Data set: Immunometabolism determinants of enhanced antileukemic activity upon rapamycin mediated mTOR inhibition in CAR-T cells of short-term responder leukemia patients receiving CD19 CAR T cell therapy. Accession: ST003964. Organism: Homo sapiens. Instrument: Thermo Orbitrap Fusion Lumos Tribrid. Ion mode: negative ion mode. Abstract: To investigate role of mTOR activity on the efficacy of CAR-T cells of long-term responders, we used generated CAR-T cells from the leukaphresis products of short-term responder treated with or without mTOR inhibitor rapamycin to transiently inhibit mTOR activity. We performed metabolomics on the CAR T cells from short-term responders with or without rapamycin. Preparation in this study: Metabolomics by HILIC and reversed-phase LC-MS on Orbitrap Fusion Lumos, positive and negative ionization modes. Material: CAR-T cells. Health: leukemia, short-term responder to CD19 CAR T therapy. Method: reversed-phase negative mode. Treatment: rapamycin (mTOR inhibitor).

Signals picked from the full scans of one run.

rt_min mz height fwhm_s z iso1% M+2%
1.07 900.7819 4.4e5 3 - - -
1.07 934.7767 4.4e5 3 - - -
1.07 961.2841 3.9e5 3 - - -
1.07 798.8024 3.4e5 4 - - -
1.07 968.7694 3.2e5 3 - - -
1.07 730.8160 2.9e5 5 - - -
1.07 500.8450 2.9e5 3 - - -
1.07 196.9470 2.3e5 4 - - -
1.08 870.8869 6.2e5 2 - - -
1.08 896.8944 6.2e5 2 - - -
1.08 760.9198 6.1e5 2 - - -
1.08 1006.8618 4.1e5 2 - - -
1.08 112.9909 3.4e5 5 - - -
1.08 173.1044 1.8e5 3 - - -
1.08 326.9035 1.6e5 4 - - -
1.09 948.9134 7.0e5 2 - - -
1.09 676.9636 5.8e5 2 - - -
1.09 1052.9406 5.5e5 2 - - -
1.09 1016.9013 5.1e5 2 - - -
1.09 608.9766 4.2e5 2 - - -
1.10 973.0836 7.1e5 2 - - -
1.10 389.0402 6.6e5 4 - - -
1.10 200.9653 4.6e5 4 - - -
1.10 402.9960 4.2e5 2 - - -
1.10 853.0829 4.1e5 2 - - -
1.10 717.1087 3.8e5 2 - - -
1.11 463.9444 6.1e5 2 - - -
1.11 349.0241 5.9e5 3 1 21 -
1.11 417.0119 5.1e5 2 - - -
1.11 531.9319 4.9e5 2 - - -
1.11 349.0686 4.7e5 3 - - -
1.11 656.0381 4.6e5 2 - - -
1.11 459.1145 4.1e5 2 - - -
1.11 335.0086 3.9e5 2 - - -
1.11 527.1013 3.7e5 2 - - -
1.11 513.1459 3.6e5 3 - - -
1.11 267.0210 3.2e5 2 - - -
1.11 649.1211 3.2e5 2 - - -
1.11 357.9744 2.8e5 2 - - -
1.11 450.0015 2.6e5 2 - - -
1.11 190.9285 2.5e5 6 - - -
1.11 581.1335 2.3e5 2 - - -
1.11 507.9644 2.0e5 2 - - -
1.11 184.9159 2.0e5 5 - - -
1.11 259.0732 1.9e5 2 - - -
1.12 588.0504 6.8e5 2 - - -
1.12 364.1160 6.4e5 2 - - -
1.12 259.9822 6.4e5 4 - - -
1.12 473.1300 6.2e5 2 1 48 -
1.12 414.0931 5.9e5 2 - - -
1.12 377.0091 5.5e5 3 - - -
1.12 281.0366 5.5e5 3 - - -
1.12 496.0959 4.9e5 2 - - -
1.12 104.0353 4.7e5 4 - - -
1.12 541.1173 4.6e5 2 1 32 -
1.12 371.9899 4.0e5 4 - - -
1.12 289.9870 3.9e5 2 - - -
1.12 757.2522 3.5e5 2 - - -
1.12 564.0832 3.3e5 2 - - -
1.12 382.0139 3.3e5 3 - - -
1.12 113.0356 3.3e5 4 - - -
1.12 295.0503 3.2e5 3 - - -
1.12 482.0802 3.0e5 2 - - -
1.12 439.9777 2.3e5 2 - - -
1.12 474.9664 1.6e5 2 - - -
1.12 207.9991 1.5e5 3 - - -
1.12 496.0206 1.4e5 2 - - -
1.12 154.0122 1.2e5 2 - - -
1.12 174.9561 1.1e5 4 - - -
1.12 387.9640 1.1e5 4 - - -
1.12 414.0170 1.1e5 3 - - -
1.12 363.0388 9.7e4 2 - - -
1.12 468.0493 9.6e4 2 - - -
1.12 158.9786 8.7e4 3 - - -
1.12 386.0209 8.0e4 4 - - -
1.13 304.0028 6.6e5 4 - - -
1.13 127.0512 6.5e5 4 - - -
1.13 644.1689 6.3e5 2 1 25 -
1.13 278.0426 6.1e5 3 - - -
1.13 277.9729 5.6e5 5 - - -
1.13 140.0118 5.2e5 4 - - -
1.13 417.1551 5.0e5 3 - - -
1.13 400.0621 4.5e5 3 - - -
1.13 360.0466 3.4e5 4 - - -
1.13 282.0359 3.4e5 4 - - -
1.13 200.0177 3.4e5 4 - - -
1.13 301.0089 3.3e5 4 - - -
1.13 186.0384 3.2e5 4 - - -
1.13 338.9914 2.7e5 2 - - -
1.13 322.0634 2.5e5 3 - - -
1.13 688.1891 2.5e5 2 - - -
1.13 552.1392 2.4e5 2 - - -
1.13 299.0974 2.4e5 2 - - -
1.13 161.0456 2.3e5 4 - - -
1.13 666.2072 2.3e5 2 - - -
1.13 251.0319 2.2e5 3 - - -
1.13 599.0727 2.2e5 2 - - -
1.13 450.9997 2.0e5 4 - - -
1.13 406.9792 2.0e5 3 - - -
1.13 313.1131 1.9e5 2 - - -
1.13 114.0197 1.9e5 3 - - -
1.13 368.9971 1.7e5 3 - - -
1.13 323.9787 1.7e5 4 - - -
1.13 378.1317 1.6e5 3 - - -
1.13 620.1270 1.6e5 2 - - -
1.13 539.1071 1.6e5 2 - - -
1.13 319.9766 1.5e5 3 - - -
1.13 272.0864 1.4e5 2 - - -
1.13 345.9605 1.4e5 4 - - -
1.13 518.9870 1.2e5 3 - - -
1.13 512.0696 1.2e5 2 - - -
1.13 346.0311 1.2e5 2 - - -
1.13 173.9262 1.1e5 4 - - -
1.13 472.0534 1.0e5 2 - - -
1.13 222.0150 9.9e4 3 - - -
1.13 583.1278 9.4e4 2 - - -
1.13 284.9796 8.1e4 2 - - -
1.14 531.0845 6.7e5 3 1 17 -
1.14 575.1048 5.6e5 2 - - -
1.14 553.1230 5.0e5 3 - - -
1.14 336.0790 4.7e5 3 - - -
1.14 383.0119 4.5e5 4 - - -
1.14 300.0814 4.0e5 4 - - -
1.14 420.1578 3.9e5 3 - - -
1.14 546.1410 3.1e5 3 - - -
1.14 325.1253 2.9e5 3 - - -
1.14 345.0288 2.5e5 3 - - -
1.14 286.9779 2.2e5 3 - - -
1.14 444.0830 2.2e5 2 - - -
1.14 265.0475 1.8e5 3 - - -
1.14 404.0664 1.6e5 3 - - -
1.14 422.1009 1.4e5 2 - - -
1.14 284.0986 1.4e5 2 - - -
1.14 115.0037 1.2e5 3 - - -
1.14 339.0636 1.0e5 2 - - -
1.14 207.9687 9.9e4 3 - - -
1.14 287.0084 9.4e4 2 - - -
1.14 271.9478 7.9e4 2 - - -
1.15 223.9327 7.1e5 4 - - -
1.15 118.0510 7.0e5 4 - - -
1.15 440.0393 5.5e5 2 - - -
1.15 484.0594 5.2e5 2 - - -
1.15 462.0213 4.8e5 3 - - -
1.15 263.9250 4.0e5 4 - - -
1.15 154.0275 4.0e5 4 - - -
1.15 323.0475 3.6e5 3 - - -
1.15 383.0836 3.5e5 2 - - -
1.15 330.9985 3.4e5 2 - - -
1.15 361.0455 3.4e5 4 - - -
1.15 418.0008 3.1e5 2 - - -
1.15 506.0413 3.0e5 2 - - -
1.15 125.0067 2.8e5 4 - - -
1.15 309.0166 2.8e5 2 - - -
1.15 268.9297 2.8e5 4 - - -
1.15 205.9220 2.2e5 3 - - -
1.15 298.1144 2.1e5 2 - - -
1.15 405.0662 2.1e5 2 - - -
1.15 470.0433 2.1e5 3 - - -
1.15 304.0708 2.0e5 2 - - -
1.15 175.9999 1.8e5 4 - - -
1.15 108.0125 1.8e5 3 - - -
1.15 619.1261 1.6e5 2 - - -
1.15 198.0384 1.6e5 3 - - -
1.15 356.9826 1.5e5 2 - - -
1.15 277.0475 1.5e5 2 - - -
1.15 524.1587 1.5e5 2 - - -
1.15 580.0550 1.5e5 4 - - -
1.15 125.0045 1.4e5 4 - - -
1.15 273.0703 1.4e5 3 - - -
1.15 498.0910 1.3e5 2 - - -
1.15 495.0191 9.6e4 2 - - -
1.15 309.0470 9.3e4 2 - - -
1.15 239.9029 8.4e4 3 - - -
1.15 106.9808 7.9e4 3 - - -
1.15 530.0800 7.9e4 2 - - -
1.15 296.0518 7.7e4 2 - - -
1.16 132.9234 5.3e5 7 - - -
1.16 102.0561 5.2e5 4 - - -
1.16 425.1310 4.1e5 2 - - -
1.16 411.0752 3.9e5 4 - - -
1.16 494.1942 3.8e5 4 - - -
1.16 477.0773 3.0e5 2 - - -
1.16 353.0370 2.8e5 2 - - -
1.16 198.9364 2.6e5 5 - - -
1.16 375.0187 2.6e5 2 - - -
1.16 218.0104 2.6e5 3 - - -
1.16 379.0206 2.3e5 2 - - -
1.16 462.0777 1.8e5 2 - - -
1.16 427.0323 1.7e5 3 - - -
1.16 329.1120 1.7e5 2 - - -
1.16 385.9854 1.6e5 2 - - -
1.16 287.0859 1.6e5 2 - - -
1.16 253.0864 1.3e5 3 - - -
1.16 398.9857 1.2e5 2 - - -
1.16 419.0818 1.2e5 2 - - -
1.16 307.9457 1.2e5 2 - - -
1.16 122.9854 1.0e5 3 - - -
1.16 414.9499 9.2e4 2 - - -
1.16 317.0577 8.6e4 2 - - -
1.16 133.9236 8.6e4 3 - - -
